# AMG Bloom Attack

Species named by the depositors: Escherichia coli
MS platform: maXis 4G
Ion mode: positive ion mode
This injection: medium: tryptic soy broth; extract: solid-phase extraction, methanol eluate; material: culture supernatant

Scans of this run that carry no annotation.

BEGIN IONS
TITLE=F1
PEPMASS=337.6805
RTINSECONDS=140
84.0445 8
101.0713 2
130.0503 17
136.0758 12
143.1185 74
144.1214 5
147.0766 19
171.1132 15
227.1042 11
233.1298 21
244.1302 100
245.1339 9
261.1237 14
268.1670 4
END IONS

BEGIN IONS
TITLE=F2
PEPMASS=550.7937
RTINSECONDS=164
120.0802 5
127.0872 6
136.0758 28
155.0818 20
183.1499 10
213.0877 10
217.1340 15
230.1143 100
231.1170 11
235.1447 17
245.1281 8
263.1397 10
337.2247 14
365.2192 18
END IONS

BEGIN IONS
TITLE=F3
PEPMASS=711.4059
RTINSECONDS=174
86.0965 11
120.0804 10
169.1337 9
171.1128 9
199.1075 26
227.1039 20
229.1179 10
298.1764 22
342.1815 9
344.1826 100
345.1849 17
397.2447 13
496.3143 20
583.3264 17
END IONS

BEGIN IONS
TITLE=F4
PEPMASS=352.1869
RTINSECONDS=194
96.0809 2
116.0700 3
123.0554 11
124.0672 2
137.1108 2
151.0906 3
179.0803 4
179.1173 65
180.1192 3
194.1174 7
207.1136 4
235.1089 100
236.1100 18
352.1866 41
END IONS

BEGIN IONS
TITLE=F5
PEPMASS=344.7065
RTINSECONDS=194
84.0438 23
110.0705 14
130.0640 12
147.0731 23
153.1030 24
193.1699 14
209.1512 24
221.1663 92
227.0984 18
234.1437 15
244.1157 29
249.1616 100
250.1681 19
294.1841 12
END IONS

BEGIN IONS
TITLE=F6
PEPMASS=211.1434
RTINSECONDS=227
86.0973 18
98.0599 17
114.0906 4
127.0340 3
138.1248 3
139.0347 3
153.0652 3
154.0731 7
168.1306 3
173.0808 3
183.1465 13
193.0544 3
193.1545 3
211.1406 100
END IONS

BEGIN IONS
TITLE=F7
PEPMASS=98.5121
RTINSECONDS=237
78.0031 16
87.0034 100
96.0082 50
END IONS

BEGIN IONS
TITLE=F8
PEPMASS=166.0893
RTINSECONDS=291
84.9611 20
102.9687 16
120.0514 15
120.0812 100
121.0701 7
121.8360 7
123.0900 7
124.0872 28
135.0877 15
139.1254 10
148.9999 9
149.0577 7
152.0951 8
166.0900 40
END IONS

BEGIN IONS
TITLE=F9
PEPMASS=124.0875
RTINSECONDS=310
80.0434 4
83.0578 13
106.0717 16
107.0726 8
112.0337 7
113.9739 9
124.0895 100
END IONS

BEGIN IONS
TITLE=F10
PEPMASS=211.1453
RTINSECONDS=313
82.0578 3
86.0963 19
86.1200 3
98.0623 11
122.0167 3
130.9333 3
134.9475 3
138.1249 3
149.0016 3
154.0739 6
155.1584 6
168.1138 4
168.1443 4
211.1470 100
END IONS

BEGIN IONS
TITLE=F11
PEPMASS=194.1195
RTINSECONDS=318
97.9886 8
98.9815 10
119.0713 12
120.0837 7
124.0824 14
125.9628 10
135.0443 15
138.0556 7
151.9440 10
152.0861 12
154.0762 10
157.9986 7
192.0362 7
194.1182 100
END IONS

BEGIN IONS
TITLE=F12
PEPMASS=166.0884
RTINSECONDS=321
84.9600 27
103.0539 9
107.0560 19
119.9608 8
120.0808 100
121.0880 14
123.0918 10
124.0874 34
125.0682 8
140.9736 8
143.9940 9
149.0855 8
151.0391 8
166.0872 19
END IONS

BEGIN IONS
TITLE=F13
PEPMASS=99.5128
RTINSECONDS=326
88.0050 14
97.0103 100
98.0010 11
END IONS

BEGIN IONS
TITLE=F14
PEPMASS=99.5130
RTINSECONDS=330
83.0124 8
88.0060 4
90.9487 5
97.0095 100
END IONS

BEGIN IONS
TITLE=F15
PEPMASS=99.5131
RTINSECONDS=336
87.9915 15
88.0042 24
88.0196 15
97.0108 100
97.0293 17
98.0129 18
END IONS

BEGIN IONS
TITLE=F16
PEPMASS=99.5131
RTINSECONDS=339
88.0037 32
89.0025 23
90.9501 7
97.0099 100
97.0891 8
98.0080 13
END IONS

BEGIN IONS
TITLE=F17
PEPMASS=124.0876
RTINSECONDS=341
83.0605 9
84.9591 9
105.0047 4
105.0720 4
106.0741 6
115.9644 12
124.0890 100
END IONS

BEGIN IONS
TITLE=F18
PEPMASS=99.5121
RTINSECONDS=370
88.0032 36
89.4848 6
97.0085 100
99.5111 8
END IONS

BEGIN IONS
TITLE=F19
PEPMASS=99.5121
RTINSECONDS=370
88.0067 27
89.0012 8
97.0085 100
98.0068 14
END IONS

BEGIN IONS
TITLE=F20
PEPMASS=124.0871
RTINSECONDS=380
106.0736 18
124.0871 100
END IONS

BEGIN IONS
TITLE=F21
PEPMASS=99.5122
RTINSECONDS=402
88.0027 11
97.0094 100
98.0058 9
END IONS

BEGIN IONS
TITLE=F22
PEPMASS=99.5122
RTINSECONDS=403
88.0056 29
97.0089 100
98.0088 10
END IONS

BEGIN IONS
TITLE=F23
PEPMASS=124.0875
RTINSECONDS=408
95.0495 6
100.0031 4
106.0752 4
112.0395 5
115.9668 2
116.9709 6
124.0883 100
END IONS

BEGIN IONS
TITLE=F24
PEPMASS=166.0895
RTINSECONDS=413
93.0707 7
103.0573 5
120.0797 100
121.0804 6
122.0621 3
124.0875 30
131.0485 4
143.9313 6
149.0607 14
END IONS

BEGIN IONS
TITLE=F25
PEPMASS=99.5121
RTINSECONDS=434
88.0027 19
89.0020 14
97.0093 100
97.9984 7
END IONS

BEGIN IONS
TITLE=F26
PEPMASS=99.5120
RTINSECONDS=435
78.9971 13
88.0028 41
89.0107 23
92.9417 13
96.9871 8
97.0098 100
END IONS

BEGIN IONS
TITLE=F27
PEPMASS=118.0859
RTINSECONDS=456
76.9331 12
118.0864 100
END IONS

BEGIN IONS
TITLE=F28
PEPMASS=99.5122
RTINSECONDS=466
75.9230 7
79.0008 22
92.9487 10
97.0101 100
98.0115 9
END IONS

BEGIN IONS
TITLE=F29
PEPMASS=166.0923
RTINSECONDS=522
85.0697 4
103.0574 7
120.0538 5
120.0810 100
121.0871 6
124.0246 3
124.0865 55
125.0701 4
125.0906 5
133.9845 3
148.0857 4
149.0622 3
149.0925 5
152.0953 3
END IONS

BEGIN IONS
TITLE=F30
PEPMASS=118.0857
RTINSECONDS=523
94.9472 8
118.0854 100
END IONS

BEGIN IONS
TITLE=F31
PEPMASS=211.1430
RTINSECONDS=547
86.0981 29
98.0602 8
114.0859 10
119.0542 10
150.0669 9
183.1304 6
183.1483 5
195.0890 8
211.1466 100
END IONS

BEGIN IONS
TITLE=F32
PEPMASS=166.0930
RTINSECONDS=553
80.9480 12
103.0536 10
107.0716 8
111.0824 6
120.0796 100
121.0873 5
123.0939 5
124.0886 77
125.0709 10
132.0457 8
136.0757 5
139.0605 6
139.1191 10
166.0942 94
END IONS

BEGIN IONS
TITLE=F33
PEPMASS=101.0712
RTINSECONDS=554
100.0740 4
100.5137 8
101.0713 100
END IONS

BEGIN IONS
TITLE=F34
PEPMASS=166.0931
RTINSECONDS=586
84.0425 6
84.0621 7
119.9572 9
120.0399 6
120.0797 100
124.0544 5
124.0885 60
126.0998 7
131.0530 6
139.1119 7
139.1289 6
148.0867 10
152.0807 8
166.0958 74
END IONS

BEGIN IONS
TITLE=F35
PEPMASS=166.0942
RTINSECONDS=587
79.0701 4
83.0535 5
84.0429 5
94.0538 11
103.9437 5
107.0431 4
120.0825 100
121.0851 5
123.0543 3
124.0866 81
125.0784 13
126.0856 4
148.0879 4
149.0544 5
END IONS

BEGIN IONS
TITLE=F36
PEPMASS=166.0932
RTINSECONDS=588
84.0842 8
93.0664 6
95.0634 11
103.0545 18
120.0817 93
121.0878 10
124.0567 8
124.0872 100
125.0839 12
131.0496 6
132.0486 6
135.0913 5
148.0799 8
149.0595 10
END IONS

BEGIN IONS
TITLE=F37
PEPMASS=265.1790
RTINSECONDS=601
83.0615 8
107.0595 9
124.0882 10
125.0822 8
148.0874 56
149.0866 13
165.1162 97
166.1149 11
178.1373 8
189.1140 7
206.1417 94
207.1240 100
208.1238 12
209.1191 8
END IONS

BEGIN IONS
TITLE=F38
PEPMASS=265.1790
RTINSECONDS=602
107.0636 19
108.0636 11
124.0803 19
148.0862 40
148.9709 10
165.1151 37
166.0972 28
172.9664 14
181.9780 9
190.0050 11
206.1410 100
207.1265 82
208.1274 12
224.9632 11
END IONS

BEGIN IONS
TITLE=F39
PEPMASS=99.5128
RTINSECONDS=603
74.9372 2
79.0003 7
87.0049 7
88.0044 32
96.0113 5
97.0098 100
98.0083 20
END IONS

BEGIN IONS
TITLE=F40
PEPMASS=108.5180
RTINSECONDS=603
77.9986 11
86.0068 12
87.0047 86
88.0060 4
90.9469 4
95.0121 10
96.0098 100
97.0088 20
97.0256 3
98.0103 4
99.0018 3
99.0162 3
105.0155 21
106.0155 10
END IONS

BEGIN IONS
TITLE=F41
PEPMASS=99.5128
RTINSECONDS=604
74.9382 2
79.9957 3
87.0054 27
88.0046 26
89.0074 2
90.9468 6
92.9492 2
93.9485 3
96.0093 23
97.0102 100
97.1170 4
97.9760 2
98.0078 19
END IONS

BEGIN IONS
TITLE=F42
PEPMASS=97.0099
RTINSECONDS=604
81.9336 8
85.0068 8
87.0049 100
88.0059 16
90.9515 11
94.0100 17
95.0109 6
END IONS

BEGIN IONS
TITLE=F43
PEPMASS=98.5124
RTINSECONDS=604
77.9982 7
87.0041 68
88.0030 2
90.9487 5
96.0098 100
97.0096 16
END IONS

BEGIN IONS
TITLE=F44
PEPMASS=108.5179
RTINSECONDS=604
77.9992 8
86.0081 5
87.0044 100
95.0139 7
96.0094 74
97.0123 2
98.0135 4
99.9458 4
103.0176 2
104.0145 2
105.0138 9
END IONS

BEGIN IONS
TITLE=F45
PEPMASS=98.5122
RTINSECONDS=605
81.9376 2
87.0038 91
88.0041 7
88.0222 2
90.9496 3
95.0121 5
96.0096 100
97.0107 10
END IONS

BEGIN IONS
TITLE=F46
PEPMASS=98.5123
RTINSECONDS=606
77.9995 9
82.9959 3
87.0043 100
88.0031 3
90.9496 3
95.0111 4
96.0092 81
97.0103 7
END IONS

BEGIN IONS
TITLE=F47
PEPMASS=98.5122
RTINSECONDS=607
77.9979 4
86.0066 8
87.0041 83
88.0247 2
90.9481 7
95.0096 3
96.0094 100
END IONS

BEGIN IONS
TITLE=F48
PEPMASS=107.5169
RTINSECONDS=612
86.0044 72
87.0040 100
88.9537 6
90.9473 8
93.0121 12
95.0128 51
96.0072 25
98.0157 10
100.0198 11
105.0137 7
END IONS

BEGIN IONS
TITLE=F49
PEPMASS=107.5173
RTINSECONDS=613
76.9976 13
77.9986 12
79.0467 10
79.9406 7
82.9783 11
86.0073 100
87.0041 45
88.9368 11
89.9399 10
90.9475 9
95.0117 61
96.0102 74
98.0170 24
104.0145 10
END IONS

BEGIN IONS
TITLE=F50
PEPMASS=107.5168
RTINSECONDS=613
77.9969 12
81.1059 12
86.0065 100
87.0057 33
88.9107 8
88.9352 11
89.1011 12
90.9521 9
95.0122 91
95.9893 8
96.0099 50
99.0164 10
104.0141 10
105.0149 35
END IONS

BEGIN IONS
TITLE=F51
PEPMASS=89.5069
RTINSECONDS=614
77.9977 3
86.0066 4
87.0041 100
END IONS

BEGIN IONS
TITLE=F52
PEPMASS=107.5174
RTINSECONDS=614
76.9993 11
86.0058 100
87.0048 54
87.0352 7
88.9308 10
95.0118 78
95.0438 6
96.0091 73
97.9514 3
98.0166 7
98.9477 4
103.0192 5
104.0174 20
105.0138 11
END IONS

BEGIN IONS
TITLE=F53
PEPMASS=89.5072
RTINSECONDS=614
77.9986 7
86.0077 4
87.0044 100
END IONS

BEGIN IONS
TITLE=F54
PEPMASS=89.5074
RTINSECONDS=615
77.9985 5
86.0063 4
87.0042 100
END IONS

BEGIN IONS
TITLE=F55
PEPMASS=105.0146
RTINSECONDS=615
79.0538 100
81.0181 60
86.9363 27
91.9495 37
95.0492 56
96.0277 69
END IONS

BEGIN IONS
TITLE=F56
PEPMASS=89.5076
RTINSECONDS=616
77.9991 6
86.0065 7
87.0046 100
END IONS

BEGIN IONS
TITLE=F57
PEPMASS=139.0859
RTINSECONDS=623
96.9709 9
97.0223 7
99.0066 7
108.0612 15
109.9442 7
110.0686 11
115.9761 7
117.9459 10
117.9595 8
119.9423 8
121.0733 19
125.9633 12
129.9808 16
139.0848 100
END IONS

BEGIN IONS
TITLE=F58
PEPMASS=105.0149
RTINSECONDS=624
104.7880 8
105.0473 9
105.0693 100
105.1414 5
END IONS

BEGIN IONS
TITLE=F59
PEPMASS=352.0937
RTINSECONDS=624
84.0759 6
172.0068 8
187.0152 10
213.0051 7
225.0014 6
227.0256 7
282.8059 6
285.0862 10
287.0309 24
318.9691 7
321.2267 7
327.0783 6
329.0802 100
330.0879 9
END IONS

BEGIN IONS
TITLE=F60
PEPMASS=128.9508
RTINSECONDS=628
85.0062 33
86.0610 28
88.9673 30
89.9533 41
90.9803 26
92.9525 32
106.9759 24
111.9702 55
113.9760 17
116.9732 28
117.9444 33
125.9587 24
128.9548 100
END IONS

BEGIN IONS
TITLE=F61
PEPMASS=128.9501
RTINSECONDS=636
82.0664 74
86.0674 100
86.9596 68
87.9414 82
88.9252 65
88.9613 44
95.0285 35
117.9467 38
119.0162 91
119.0414 68
125.9556 65
END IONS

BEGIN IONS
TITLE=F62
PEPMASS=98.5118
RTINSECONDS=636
87.0043 85
87.9999 5
88.0931 3
90.9466 4
96.0085 100
97.0118 8
END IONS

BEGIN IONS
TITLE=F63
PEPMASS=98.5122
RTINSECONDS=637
82.9962 3
86.0081 10
87.0037 93
90.9493 5
95.0093 11
96.0094 100
97.0076 5
END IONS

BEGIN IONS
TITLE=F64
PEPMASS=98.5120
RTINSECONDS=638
82.0160 4
86.0046 4
87.0048 100
87.0521 4
90.9486 10
95.0117 5
96.0094 72
96.0695 5
END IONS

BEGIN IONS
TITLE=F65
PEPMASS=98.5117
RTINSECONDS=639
77.9962 7
86.0066 16
87.0038 100
90.9472 14
95.0116 6
95.0277 8
96.0080 78
END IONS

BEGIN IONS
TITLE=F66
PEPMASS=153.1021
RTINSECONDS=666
84.9730 5
85.9436 5
98.0587 5
107.0608 5
122.0858 5
123.0925 10
124.0923 4
127.0164 6
130.9408 3
135.0925 8
143.0601 6
153.1000 100
END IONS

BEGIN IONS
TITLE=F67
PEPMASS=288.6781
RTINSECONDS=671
86.0933 8
108.0489 6
110.0702 100
116.0708 72
117.0756 7
138.0683 6
166.0602 7
167.0152 6
178.1353 25
197.1345 5
223.1523 28
251.1525 56
252.1574 7
287.1604 7
END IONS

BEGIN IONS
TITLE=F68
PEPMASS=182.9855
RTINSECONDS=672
90.9459 37
97.9689 30
112.9599 12
113.9622 38
114.9572 16
118.9420 15
123.0882 20
130.9615 12
131.9737 33
141.9622 25
148.9778 17
159.9700 100
177.9800 13
180.0231 13
END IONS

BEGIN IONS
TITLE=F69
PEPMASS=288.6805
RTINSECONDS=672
86.0959 43
110.0711 100
111.0719 12
116.0685 97
117.0745 10
161.1066 7
183.1504 14
190.1264 7
197.0221 7
223.1571 76
234.9557 7
243.0007 7
251.1554 100
263.0994 7
END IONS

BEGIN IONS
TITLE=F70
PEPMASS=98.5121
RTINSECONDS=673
87.0051 67
95.0110 6
96.0098 100
END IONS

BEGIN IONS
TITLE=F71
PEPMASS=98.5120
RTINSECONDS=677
87.0043 100
90.9503 10
96.0094 64
END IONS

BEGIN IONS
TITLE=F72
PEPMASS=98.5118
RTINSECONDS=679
85.9860 9
86.0068 7
87.0046 58
90.9364 5
90.9517 11
95.0113 6
96.0094 100
97.0087 10
END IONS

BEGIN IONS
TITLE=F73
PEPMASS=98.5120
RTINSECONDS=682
78.0005 9
87.0024 84
87.1081 5
88.0076 8
89.9372 5
90.9481 10
96.0096 100
97.0116 9
END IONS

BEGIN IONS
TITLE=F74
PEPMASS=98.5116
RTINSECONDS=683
77.9979 7
87.0043 62
93.9074 8
96.0085 100
96.1217 9
END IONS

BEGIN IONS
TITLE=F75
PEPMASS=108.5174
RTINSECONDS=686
86.0081 23
87.0028 74
87.0709 9
89.9623 7
96.0073 100
97.0113 13
105.0135 25
106.0328 12
END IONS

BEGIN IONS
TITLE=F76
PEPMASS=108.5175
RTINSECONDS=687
77.0009 9
79.9395 11
86.0065 46
87.0046 100
95.0123 8
95.8656 4
96.0093 72
99.0065 15
105.0141 12
END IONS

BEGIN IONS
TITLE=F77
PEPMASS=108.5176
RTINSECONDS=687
86.0066 30
86.0599 10
86.9240 6
87.0049 100
90.9441 9
95.0109 23
96.0075 62
105.0121 16
END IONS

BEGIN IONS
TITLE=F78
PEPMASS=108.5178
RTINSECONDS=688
77.9949 5
86.0066 13
87.0052 100
87.1062 5
90.9037 6
95.0103 5
96.0092 81
97.0104 17
97.0293 6
99.0102 7
99.9444 6
102.9560 5
105.0158 12
106.0145 7
END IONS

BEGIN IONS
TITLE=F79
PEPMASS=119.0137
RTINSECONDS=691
78.9855 54
96.0078 52
96.9397 41
104.9385 30
107.0115 61
108.9538 50
113.9668 100
116.9532 43
END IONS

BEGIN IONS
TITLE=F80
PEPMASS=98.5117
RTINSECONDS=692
77.9959 13
84.9537 7
86.0011 7
87.0053 100
96.0092 71
97.0095 23
END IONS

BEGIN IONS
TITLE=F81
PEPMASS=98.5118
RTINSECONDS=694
87.0041 100
96.0084 33
97.0101 13
END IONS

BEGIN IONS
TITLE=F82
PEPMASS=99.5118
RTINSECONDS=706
88.0026 17
96.0106 17
97.0092 100
END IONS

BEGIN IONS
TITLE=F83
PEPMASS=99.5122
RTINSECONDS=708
79.0007 16
88.0045 40
89.0000 12
96.0068 17
97.0099 100
98.0059 12
END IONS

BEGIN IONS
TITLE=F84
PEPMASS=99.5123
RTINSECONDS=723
74.9394 3
88.0040 33
88.0243 5
89.0016 10
97.0095 100
98.0073 8
END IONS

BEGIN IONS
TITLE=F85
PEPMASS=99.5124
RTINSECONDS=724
87.0032 7
88.0042 33
88.1088 4
90.9521 4
92.9475 3
97.0102 100
98.0072 15
END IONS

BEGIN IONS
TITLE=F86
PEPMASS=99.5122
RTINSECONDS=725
74.9364 4
75.9438 2
79.0010 4
88.0052 37
89.0061 8
93.0016 4
96.0108 8
97.0096 100
98.0058 11
END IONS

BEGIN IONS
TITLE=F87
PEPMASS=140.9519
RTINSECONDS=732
96.9727 16
98.0713 9
98.0986 7
108.9571 7
111.9469 10
116.9686 8
117.9334 6
118.9488 12
118.9697 14
126.9720 5
127.9393 7
131.9683 10
133.9731 10
140.9527 100
END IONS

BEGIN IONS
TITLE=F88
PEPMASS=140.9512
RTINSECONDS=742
99.0362 9
116.9971 10
117.9587 11
122.0677 10
123.0425 10
123.0690 11
136.0009 8
136.9584 16
140.9502 100
END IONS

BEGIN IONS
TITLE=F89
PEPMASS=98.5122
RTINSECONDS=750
77.9956 11
87.0047 100
87.1115 10
88.9562 9
91.8979 8
96.0090 100
96.1249 4
96.9985 6
END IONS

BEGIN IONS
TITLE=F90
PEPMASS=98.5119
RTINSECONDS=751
87.0044 100
90.9440 3
95.0119 17
96.0078 89
97.0087 5
END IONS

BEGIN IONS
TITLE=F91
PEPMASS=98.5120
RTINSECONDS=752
78.0028 5
86.0062 21
87.0043 100
87.0947 3
88.0223 10
88.9487 4
95.0092 5
96.0095 68
97.0087 3
END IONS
